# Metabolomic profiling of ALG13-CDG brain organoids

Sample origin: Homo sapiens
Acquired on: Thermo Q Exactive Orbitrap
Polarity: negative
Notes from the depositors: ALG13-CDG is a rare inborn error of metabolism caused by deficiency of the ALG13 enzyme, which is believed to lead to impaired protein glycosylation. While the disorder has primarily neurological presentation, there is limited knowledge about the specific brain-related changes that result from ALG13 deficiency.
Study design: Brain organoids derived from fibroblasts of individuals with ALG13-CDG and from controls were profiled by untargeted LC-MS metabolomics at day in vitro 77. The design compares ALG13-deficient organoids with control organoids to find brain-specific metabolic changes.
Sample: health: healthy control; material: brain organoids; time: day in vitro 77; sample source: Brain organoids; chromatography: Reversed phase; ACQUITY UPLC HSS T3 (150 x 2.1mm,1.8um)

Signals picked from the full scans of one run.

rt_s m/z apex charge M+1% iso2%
973 116.929 1.5e7 - - -
975 141.017 1.6e7 - - -
976 116.929 1.7e7 - - -
976 131.071 4.1e6 - - -
976 155.002 3.8e6 - - -
976 172.098 3.4e6 1 9 -
978 198.114 1.3e6 - - -
979 119.035 4.5e6 - - -
982 134.895 6.5e6 - - -
983 121.030 1.2e7 - - -
983 116.929 1.4e7 - - -
983 119.035 4.8e6 - - -
984 130.944 1.0e7 - - -
985 194.095 7.3e5 - - -
985 141.017 1.2e7 - - -
986 116.929 1.3e7 - - -
986 133.014 5.4e6 - - -
986 175.061 4.2e6 - - -
988 116.929 1.2e7 - - -
988 134.895 8.7e6 - - -
989 116.929 1.3e7 - - -
990 141.017 1.1e7 - - -
991 212.075 1.3e7 - - -
992 141.017 1.2e7 - - -
992 130.944 1.0e7 - - -
992 134.895 9.1e6 - - -
992 133.014 5.4e6 - - -
992 136.892 2.9e6 - - -
992 135.895 1.1e6 1 5 30
993 270.134 1.4e6 - - -
993 116.929 1.3e7 - - -
995 116.929 1.1e7 - - -
996 159.103 1.0e7 - - -
998 141.017 1.1e7 - - -
1000 159.103 1.6e7 - - -
1000 116.929 1.4e7 - - -
1000 133.014 5.4e6 - - -
1000 119.035 4.8e6 - - -
1001 157.087 6.5e6 1 9 -
1004 134.895 6.2e6 - - -
1005 116.929 1.4e7 - - -
1005 119.035 4.1e6 - - -
1008 130.944 1.1e7 - - -
1009 369.275 5.2e5 - - -
1010 155.071 7.4e6 - - -
1010 141.017 1.0e7 - - -
1015 155.072 9.4e6 - - -
1016 87.045 1.7e7 - - -
1018 119.035 4.4e6 - - -
1019 116.929 1.6e7 - - -
1019 160.106 4.7e6 1 4 -
1019 111.082 2.5e6 - - -
1019 192.067 1.7e6 1 10 -
1019 156.075 8.7e5 1 8 -
1019 241.106 7.4e5 - - -
1024 338.988 4.1e6 1 7 -
1025 119.035 5.3e6 - - -
1025 205.035 1.9e6 1 8 -
1026 133.014 6.0e6 - - -
1026 141.017 1.1e7 - - -
1030 116.929 1.6e7 - - -
1030 130.944 1.2e7 - - -
1030 119.035 4.7e6 - - -
1030 159.030 1.3e6 - - -
1031 129.056 1.3e7 - - -
1032 129.056 1.7e7 - - -
1033 360.970 7.4e5 - - -
1033 168.103 6.4e5 - - -
1034 141.017 9.8e6 - - -
1036 119.035 5.8e6 - - -
1037 116.929 1.6e7 - - -
1037 145.087 7.2e6 - - -
1037 142.124 1.5e6 1 9 -
1038 87.045 1.6e7 - - -
1038 159.103 1.6e7 - - -
1038 356.023 5.8e5 - - -
1039 212.075 1.4e7 - - -
1039 320.047 6.6e5 - - -
1040 159.103 1.6e7 - - -
1040 119.035 4.2e6 - - -
1040 143.108 2.6e6 1 10 -
1040 145.087 8.6e6 - - -
1040 304.078 8.1e5 1 11 -
1041 116.929 1.5e7 - - -
1041 100.934 5.0e6 - - -
1042 187.098 3.4e6 1 10 -
1042 211.059 5.8e5 - - -
1044 145.087 1.3e7 - - -
1045 141.017 9.3e6 - - -
1046 119.035 4.9e6 - - -
1049 116.929 1.7e7 - - -
1050 145.087 1.4e7 1 8 1
1050 116.921 3.3e6 - - -
1051 121.030 3.6e6 - - -
1052 119.035 4.9e6 - - -
1053 141.017 9.6e6 - - -
1056 116.929 1.6e7 - - -
1056 121.030 3.8e6 - - -
1056 144.067 3.5e6 - - -
1057 130.944 1.3e7 - - -
1057 165.019 3.6e6 - - -
1057 116.921 3.3e6 - - -
1057 289.067 2.0e6 1 11 -
1057 286.129 1.6e6 1 15 -
1059 116.929 1.6e7 - - -
1060 159.103 4.8e6 - - -
1061 191.020 4.8e6 - - -
1062 401.060 1.2e6 1 13 -
1063 325.065 3.4e6 1 12 -
1063 607.175 1.3e6 1 25 6
1064 629.156 6.5e5 1 25 -
1064 191.020 5.4e6 - - -
1064 403.008 4.9e6 1 9 3
1064 285.072 4.4e6 1 13 -
1064 116.921 3.5e6 - - -
1064 347.046 5.1e5 - - -
1065 133.014 6.2e6 - - -
1065 167.035 5.1e6 - - -
1065 115.040 3.5e6 - - -
1066 121.030 3.8e6 - - -
1069 119.035 5.1e6 - - -
1071 141.017 1.1e7 - - -
1072 237.007 5.5e5 - - -
1074 482.962 8.2e5 1 14 -
1074 113.061 1.0e6 1 6 -
1075 119.035 4.6e6 - - -
1075 157.051 3.7e6 1 7 -
1075 139.040 1.0e6 1 8 -
1076 116.929 1.7e7 - - -
1076 170.082 1.1e7 1 8 -
1077 212.075 1.4e7 - - -
1078 141.017 1.3e7 - - -
1081 156.103 3.7e6 - - -
1082 211.059 8.6e5 - - -
1083 116.929 1.7e7 - - -
1083 130.059 3.3e6 1 3 -
1086 116.929 1.6e7 - - -
1086 141.017 1.3e7 - - -
1086 175.098 4.7e6 - - -
1088 133.014 5.9e6 - - -
1088 119.035 5.2e6 - - -
1088 128.108 7.1e5 - - -
1090 167.035 1.1e7 - - -
1090 159.066 1.9e6 - - -
1092 87.045 1.7e7 - - -
1092 130.944 1.3e7 - - -
1092 274.166 1.6e6 - - -
1094 119.035 4.5e6 - - -
1096 141.017 1.5e7 - - -
1096 116.929 1.6e7 - - -
1097 87.045 1.7e7 - - -
1097 132.924 3.4e6 - - -
1099 505.989 5.1e6 1 12 -
1100 303.192 5.2e5 - - -
1100 116.929 1.6e7 - - -
1100 116.921 3.0e6 - - -
1102 87.045 1.6e7 - - -
1102 119.035 4.4e6 - - -
1102 202.109 3.2e6 1 10 -
1103 116.929 1.5e7 - - -
1103 527.971 7.7e5 - - -
1103 129.056 1.5e7 - - -
1104 116.929 1.5e7 - - -
1104 116.921 3.2e6 - - -
1105 141.017 1.7e7 - - -
1106 133.014 5.7e6 - - -
1106 129.056 9.7e6 - - -
1107 141.017 1.6e7 - - -
1107 116.929 1.5e7 - - -
1108 116.929 1.6e7 - - -
1108 129.056 8.9e6 - - -
1109 87.045 1.6e7 - - -
1110 137.024 1.3e6 1 8 -
1112 240.124 6.7e5 - - -
1113 99.045 1.1e6 - - -
1117 127.077 8.7e6 - - -
1117 87.045 1.7e7 - - -
1117 240.124 8.8e5 - - -
1121 127.077 1.2e7 1 7 -
1121 172.070 5.0e6 1 3 -
1121 270.991 5.0e5 - - -
1124 212.075 1.3e7 - - -
1127 240.124 6.6e5 - - -
1127 116.929 1.6e7 - - -
1127 133.014 4.7e6 - - -
1127 143.071 1.7e6 - - -
1128 87.045 1.6e7 - - -
1130 127.077 7.7e6 - - -
1130 230.140 8.0e5 - - -
1130 240.124 5.9e5 - - -
1130 352.158 5.2e5 1 17 -
1134 240.124 4.9e5 - - -
1136 133.014 5.6e6 - - -
1137 116.929 1.7e7 - - -
1137 186.114 5.0e6 - - -
1137 129.019 5.4e5 - - -
1139 419.987 6.6e5 - - -
1140 210.150 3.3e6 1 14 -
1141 641.132 8.9e5 1 24 -
1141 355.259 9.7e5 1 19 -
1141 401.338 7.0e5 1 24 -
1142 113.022 1.0e6 - - -
1143 185.082 1.1e6 - - -
1145 357.275 7.7e5 1 23 -
1147 295.202 8.8e5 - - -
1148 130.944 1.7e7 - - -
1149 147.030 1.3e6 - - -
1149 333.091 8.6e5 1 18 -
1150 201.026 7.0e6 - - -
1150 289.101 1.4e6 - - -
1151 424.047 8.9e5 - - -
1152 707.077 7.8e5 - - -
1153 119.035 5.1e6 - - -
1153 322.066 2.4e6 - - -
1154 110.025 1.7e6 - - -
1155 130.944 1.7e7 - - -
1155 240.051 3.5e6 1 11 -
1155 402.053 6.6e5 - - -
1155 328.249 5.0e5 - - -
1155 342.043 1.7e7 1 11 2
1155 663.114 1.8e6 - - -
1155 685.096 1.4e6 1 25 -
1155 284.223 1.0e6 - - -
1155 358.017 6.6e5 - - -
1155 418.030 6.4e5 - - -
1155 353.034 6.3e5 - - -
1156 173.082 2.4e6 - - -
1156 364.025 1.1e6 - - -
1156 282.207 5.4e5 - - -
1159 130.944 1.7e7 - - -
1159 116.921 4.6e6 - - -
1159 368.153 2.0e6 1 13 -
1160 187.010 1.1e6 1 11 99
1161 201.026 1.4e7 1 6 14
1161 223.020 5.8e6 1 6 -
1161 283.028 4.3e6 1 5 16
1161 299.006 2.5e6 1 10 -
1161 305.023 1.9e6 1 8 -
1161 202.026 1.7e6 1 10 -
1161 169.048 1.4e6 - - -
1161 209.004 7.1e5 - - -
1161 236.992 6.9e5 - - -
1161 269.013 6.8e5 - - -
1161 181.010 5.0e5 - - -
1161 127.001 4.2e6 1 4 -
1161 365.031 1.0e6 1 11 15
1161 381.009 6.6e5 - - -
1162 156.991 1.2e6 - - -
1163 229.057 5.6e5 - - -
1163 217.003 1.1e7 - - -
1163 118.927 8.4e5 - - -
1164 132.924 5.8e6 - - -
1164 116.921 5.2e6 - - -
1164 99.926 3.4e6 - - -
1164 113.926 2.4e6 - - -
1164 117.919 1.4e6 - - -
1164 234.135 6.9e5 - - -
1164 154.064 6.0e5 - - -
1164 299.006 2.4e6 - - -
1165 202.987 8.4e5 - - -
1165 316.978 1.0e6 - - -
1165 218.006 7.1e5 - - -
1168 183.028 5.6e5 - - -
1170 236.093 1.6e6 1 14 -
1170 101.934 1.1e6 - - -
1170 257.151 6.6e5 - - -
1171 244.155 2.8e6 1 14 -
1171 130.944 1.7e7 - - -
1171 317.976 1.1e6 - - -
1172 141.092 9.3e6 - - -
1173 100.934 9.0e6 - - -
1173 169.012 1.7e6 - - -
1174 212.075 1.3e7 - - -
1174 185.043 1.2e6 - - -
1174 197.043 6.2e5 - - -
1175 141.092 1.2e7 - - -
1175 234.976 7.0e6 - - -
1175 116.921 5.7e6 - - -
1175 213.964 3.5e6 1 7 8
1175 235.974 3.4e6 1 8 6
1175 117.929 3.3e6 - - -
1175 236.971 2.7e6 1 7 -
1175 114.934 1.5e6 - - -
1175 147.030 8.0e5 - - -
1175 260.186 7.1e5 - - -
1177 133.924 7.3e5 - - -
1177 121.030 3.7e6 - - -
1177 238.108 1.8e6 1 12 -
1178 99.082 1.4e6 - - -
1181 147.030 9.2e5 - - -
1182 141.092 1.3e7 - - -
1182 163.040 1.3e6 - - -
1182 221.139 1.2e6 - - -
1184 157.087 1.0e7 - - -
1184 208.950 6.1e5 - - -
1185 239.090 9.3e5 1 12 -
1186 147.030 1.1e6 - - -
1186 141.092 1.4e7 - - -
1186 116.921 4.7e6 - - -
1186 579.028 4.2e6 1 16 5
1186 158.090 8.7e5 - - -
1187 601.009 6.6e5 - - -
1188 203.129 1.6e6 - - -
1188 147.030 1.2e6 - - -
1188 200.166 6.4e5 - - -
1189 212.075 1.3e7 - - -
1190 289.009 1.2e6 - - -
1190 300.000 7.8e5 - - -
1190 199.098 6.2e5 - - -
1192 141.092 1.7e7 - - -
1192 212.075 1.3e7 - - -
1192 234.976 6.1e6 - - -
1193 187.098 5.1e6 - - -
1193 209.080 5.5e5 - - -
1194 188.101 5.4e5 - - -
1196 272.186 8.0e5 - - -
1199 147.030 1.1e6 - - -
1200 113.097 1.2e7 - - -
1200 145.062 5.2e5 - - -
1200 212.166 5.0e5 - - -
1201 130.944 1.7e7 - - -
1201 198.114 1.4e6 1 13 -
1201 94.981 1.1e6 - - -
1201 254.103 6.2e5 - - -
1203 113.097 1.3e7 1 8 -
1204 209.067 1.7e6 1 6 6
1204 113.097 1.3e7 - - -
1205 195.100 2.1e6 1 9 -
1205 157.106 5.4e5 - - -
1206 288.181 2.7e6 - - -
1207 159.122 5.3e5 - - -
1207 228.160 2.4e6 - - -
1207 222.150 1.1e6 1 15 -
1207 114.093 1.0e6 - - -
1207 185.130 6.0e5 - - -
1208 108.996 7.5e5 - - -
1211 147.030 1.2e6 - - -
1211 156.103 6.1e6 - - -
1211 186.114 4.4e6 1 10 -
1211 156.067 4.4e6 1 7 -
1211 188.093 9.0e5 - - -
1212 286.238 2.3e6 - - -
1212 119.035 5.9e6 - - -
1212 274.166 2.7e6 - - -
1212 169.087 2.6e6 - - -
1212 125.097 1.7e6 1 10 -
1213 217.048 5.8e5 - - -
1214 135.045 9.2e6 1 8 -
1215 147.030 1.2e6 - - -
1216 184.098 1.8e6 - - -
1216 270.207 6.3e5 - - -
1217 270.091 4.9e5 - - -
1218 337.285 6.4e5 1 24 -
1218 171.103 4.0e6 1 11 -
1218 200.129 4.0e6 1 10 -
1218 214.109 1.6e6 - - -
1218 96.960 6.0e5 - - -
1219 212.075 1.3e7 - - -
1219 214.181 2.9e6 1 14 -
1219 352.158 1.9e6 1 13 -
1220 147.030 1.2e6 - - -
1220 482.962 5.5e5 - - -
1224 270.088 6.0e5 - - -
1226 116.921 4.9e6 - - -
1226 212.075 1.4e7 - - -
1226 147.030 1.4e6 - - -
1227 256.228 1.9e6 1 17 -
1227 240.124 8.1e5 1 16 -
1227 298.238 6.3e5 1 19 -
1228 168.067 9.5e5 - - -
1230 115.040 6.7e6 - - -
1230 119.035 5.1e6 - - -
1230 129.056 4.9e6 - - -
1230 133.014 2.6e6 - - -
1230 72.993 5.1e5 - - -
1233 147.030 1.2e6 - - -
1234 87.009 8.8e6 - - -
1234 147.030 1.4e6 - - -
1235 224.129 2.1e6 - - -
1235 182.119 8.9e5 - - -
1235 173.130 6.1e5 - - -
1236 250.108 5.2e5 - - -
1236 159.103 1.5e7 - - -
1237 226.108 5.0e5 - - -
1240 212.075 1.3e7 - - -
1241 290.197 5.4e5 - - -
1241 147.030 1.3e6 - - -
1241 296.186 5.4e5 - - -
1242 130.944 1.6e7 - - -
1243 116.929 1.4e7 - - -
1244 399.323 1.7e6 1 25 -
1244 147.030 1.1e6 - - -
1244 116.929 1.5e7 - - -
1245 227.093 7.1e5 1 12 -
1245 240.124 5.5e5 - - -
1246 527.971 7.7e5 - - -
1248 505.989 4.7e6 1 11 -
1248 240.124 5.9e5 - - -
1250 197.118 4.9e5 - - -
1250 240.124 5.0e5 - - -
